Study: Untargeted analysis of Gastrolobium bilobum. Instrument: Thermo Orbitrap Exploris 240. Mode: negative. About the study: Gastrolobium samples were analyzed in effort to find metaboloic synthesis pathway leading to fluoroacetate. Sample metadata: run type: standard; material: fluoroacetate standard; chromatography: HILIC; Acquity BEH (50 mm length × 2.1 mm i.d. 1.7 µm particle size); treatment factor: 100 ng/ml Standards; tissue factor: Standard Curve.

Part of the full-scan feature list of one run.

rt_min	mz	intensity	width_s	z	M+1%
2.37	357.8498	1.2e5	1	-	-
2.37	150.9345	8.6e4	2	-	-
2.37	100.9052	8.0e4	1	-	-
2.37	332.8270	6.7e4	2	-	-
2.37	162.8935	5.1e4	2	-	-
2.37	163.9136	5.0e4	2	-	-
2.37	150.9165	4.6e4	2	-	-
2.37	182.9798	4.5e4	1	-	-
2.37	412.8387	4.4e4	2	-	-
2.37	355.8493	4.0e4	2	-	-
2.37	626.7602	3.4e4	2	-	-
2.37	165.9090	2.5e4	1	-	-
2.37	490.7853	2.2e5	1	-	-
2.37	209.9190	1.6e5	2	-	-
2.37	130.9397	1.3e5	2	-	-
2.37	390.8409	1.0e5	2	-	-
2.37	196.9219	9.9e4	2	-	-
2.37	486.7897	7.8e4	2	-	-
2.37	104.9290	7.7e4	2	-	-
2.37	330.8301	6.8e4	1	-	-
2.37	211.9145	6.7e4	2	-	-
2.37	346.8493	6.5e4	1	-	-
2.37	68.9959	6.1e4	2	-	-
2.37	556.7773	5.1e4	1	-	-
2.37	132.9352	4.5e4	2	-	-
2.37	335.8911	3.9e4	1	-	-
2.37	560.7696	3.4e4	1	-	-
2.37	198.9219	2.9e4	1	-	-
2.37	225.8974	2.8e4	1	-	-
2.37	184.9845	2.7e4	1	-	-
2.37	298.8652	2.7e4	1	-	-
2.37	186.8880	2.4e4	1	-	-
2.38	148.9390	2.5e5	2	-	-
2.38	492.7820	9.1e4	1	-	-
2.38	359.8453	8.5e4	2	-	-
2.38	285.9087	4.2e4	2	-	-
2.38	187.8888	4.0e4	2	-	-
2.38	184.8899	3.7e4	2	-	-
2.38	239.9032	3.5e4	2	-	-
2.38	312.8645	2.9e4	1	-	-
2.38	408.8467	2.0e5	2	-	-
2.38	476.8330	1.1e5	4	-	-
2.38	190.8885	6.4e4	2	-	-
2.38	322.8870	4.4e4	4	-	-
2.38	188.8877	3.8e4	2	-	-
2.38	494.7796	3.5e4	1	-	-
2.38	351.8674	3.4e4	2	-	-
2.38	233.9299	3.2e4	2	-	-
2.38	122.0234	2.5e4	2	-	-
2.38	110.9338	4.3e4	25	-	-
2.38	337.8622	4.1e4	2	-	-
2.38	160.8928	3.6e4	3	-	-
2.38	231.9242	3.2e4	3	-	-
2.38	206.9726	2.7e4	1	-	-
2.38	530.7779	2.6e4	1	-	-
2.38	212.8817	3.2e4	4	-	-
2.38	68.0016	1.0e5	1	-	-
2.38	68.9957	6.3e4	1	-	-
2.38	80.0016	4.8e4	13	-	-
2.38	149.9370	4.1e4	1	-	-
2.38	224.9088	3.0e4	2	-	-
2.39	262.9118	1.1e5	4	-	-
2.39	227.0552	4.8e4	5	-	-
2.39	163.9289	3.1e4	2	-	-
2.39	546.8172	3.1e4	1	-	-
2.39	203.0753	2.5e4	4	-	-
2.39	193.9267	4.6e4	1	-	-
2.39	330.8990	9.0e4	3	-	-
2.39	182.9800	5.5e4	1	-	-
2.39	390.8730	4.8e4	1	-	-
2.39	480.8267	3.4e4	2	-	-
2.39	412.8652	3.0e4	1	-	-
2.39	64.9458	2.8e4	8	-	-
2.39	406.8466	1.0e5	3	-	-
2.39	153.9000	3.1e4	3	-	-
2.40	474.8341	9.5e4	5	-	-
2.40	68.9958	6.5e4	1	-	-
2.40	121.0394	2.7e4	2	-	-
2.40	100.9051	7.9e4	2	-	-
2.40	174.8650	2.9e4	3	-	-
2.40	396.8912	1.7e5	3	-	-
2.40	349.8673	3.3e4	6	-	-
2.40	190.8425	3.5e4	9	-	-
2.40	456.8288	3.2e4	1	-	-
2.40	344.8776	2.6e4	2	-	-
2.41	464.8788	5.0e4	4	-	-
2.41	176.8174	2.5e4	1	-	-
2.41	316.8746	5.0e4	5	-	-
2.41	240.8708	4.6e4	13	-	-
2.41	398.8865	5.5e4	3	-	-
2.41	530.8661	2.6e4	1	-	-
2.41	184.9844	2.4e4	2	-	-
2.41	102.9568	4.3e4	6	-	-
2.41	343.8934	2.8e4	1	-	-
2.41	232.9446	2.7e4	1	-	-
2.41	271.1663	2.5e4	3	-	-
2.42	542.8218	5.2e4	3	-	-
2.42	318.8738	3.5e4	4	-	-
2.42	386.8582	3.4e4	2	-	-
2.42	327.9061	3.5e4	4	-	-
2.42	411.8809	3.0e4	4	-	-
2.42	405.8493	2.6e4	1	-	-
2.43	100.9050	7.4e4	1	-	-
2.43	230.9698	2.6e4	1	-	-
2.43	367.9066	3.3e4	5	-	-
2.43	324.9081	2.8e4	4	-	-
2.43	82.0285	2.7e4	4	-	-
2.43	163.0250	2.5e4	3	-	-
2.43	138.8602	1.2e5	12	-	-
2.43	155.8741	1.2e5	6	-	-
2.43	236.7590	6.0e4	5	-	-
2.43	193.9267	4.6e4	2	-	-
2.43	164.9570	2.9e4	3	-	-
2.43	149.9369	2.9e4	2	-	-
2.43	316.9480	1.2e5	5	-	-
2.43	230.7663	1.2e5	6	-	-
2.43	261.9140	3.6e4	2	-	-
2.43	397.8893	3.5e4	2	-	-
2.43	264.8821	3.1e4	1	-	-
2.43	164.9285	3.0e4	3	-	-
2.43	264.9344	2.9e4	5	-	-
2.43	119.9470	2.8e4	5	-	-
2.44	248.9605	2.3e5	5	-	-
2.44	384.9355	6.1e4	3	-	-
2.44	238.8703	3.0e4	2	-	-
2.44	473.8361	2.4e4	2	-	-
2.44	180.9730	1.6e5	6	-	-
2.44	458.8616	3.2e4	3	-	-
2.44	256.9206	2.9e4	3	-	-
2.44	339.8579	2.8e4	2	-	-
2.44	475.8327	2.7e4	2	-	-
2.44	395.8936	4.8e4	3	-	-
2.44	322.8868	2.5e4	2	-	-
2.44	68.9959	9.9e4	2	-	-
2.44	404.8464	7.0e4	5	-	-
2.44	182.9804	5.3e4	1	-	-
2.44	530.8660	3.1e4	2	-	-
2.45	168.9894	3.3e4	6	-	-
2.45	462.8783	8.0e4	5	-	-
2.45	310.9309	7.9e4	4	-	-
2.45	247.9600	6.9e4	5	-	-
2.45	325.9065	5.1e4	3	-	-
2.45	335.8619	5.1e4	4	-	-
2.45	384.8620	4.7e4	4	-	-
2.45	234.7614	1.6e5	6	-	-
2.45	189.9315	1.4e5	4	-	-
2.45	242.9436	1.1e5	5	-	-
2.45	178.8153	4.0e4	6	-	-
2.45	101.9809	3.8e4	5	-	-
2.45	452.9231	2.8e4	2	-	-
2.46	100.9051	7.7e4	3	-	-
2.46	182.9777	7.0e4	20	-	-
2.46	342.8772	4.4e4	5	-	-
2.46	408.8235	4.1e4	5	-	-
2.46	237.8713	2.7e4	2	-	-
2.46	271.1664	2.6e4	2	-	-
2.46	387.8425	2.6e4	1	-	-
2.46	257.9190	7.2e4	2	-	-
2.46	378.9182	4.6e4	4	-	-
2.46	176.8174	3.0e4	2	-	-
2.46	121.0394	2.9e4	1	-	-
2.46	232.7639	2.1e5	6	-	-
2.46	224.8035	5.8e4	6	-	-
2.46	160.0377	2.8e4	2	-	-
2.46	472.8336	1.2e5	5	-	-
2.46	145.9418	5.5e4	3	-	-
2.46	385.8446	4.0e4	4	-	-
2.46	403.8490	2.6e4	2	-	-
2.47	197.9631	2.4e5	6	-	-
2.47	393.8937	6.7e4	3	-	-
2.47	471.8368	2.9e4	2	-	-
2.47	343.8934	2.4e4	2	-	-
2.47	68.9959	7.7e4	2	-	-
2.47	388.8740	6.3e4	4	-	-
2.47	410.8646	4.6e4	4	-	-
2.47	264.8817	3.0e4	2	-	-
2.47	524.8486	3.0e4	1	-	-
2.47	376.8126	2.9e4	3	-	-
2.47	157.8719	7.1e4	6	-	-
2.47	456.8612	4.1e4	4	-	-
2.48	386.8413	1.3e5	6	-	-
2.48	540.8213	5.3e4	4	-	-
2.48	159.8693	2.4e4	1	-	-
2.48	362.9407	9.1e4	1	-	-
2.48	203.0753	2.6e4	7	-	-
2.48	294.9535	2.0e5	1	1	19
2.48	187.8887	5.1e4	3	-	-
2.48	356.9239	4.8e4	1	-	-
2.48	275.9061	3.3e4	6	-	-
2.48	203.0739	2.9e4	5	-	-
2.48	508.8719	2.8e4	2	-	-
2.48	82.0285	2.8e4	1	-	-
2.49	175.9687	8.8e4	1	-	-
2.49	96.0203	4.8e4	1	-	-
2.49	372.8962	1.3e5	1	1	29
2.49	408.9337	9.8e4	1	1	43
2.49	138.9068	8.5e4	1	-	-
2.49	387.9402	5.3e4	1	-	-
2.49	168.8755	5.0e4	1	-	-
2.49	293.8834	5.0e4	1	-	-
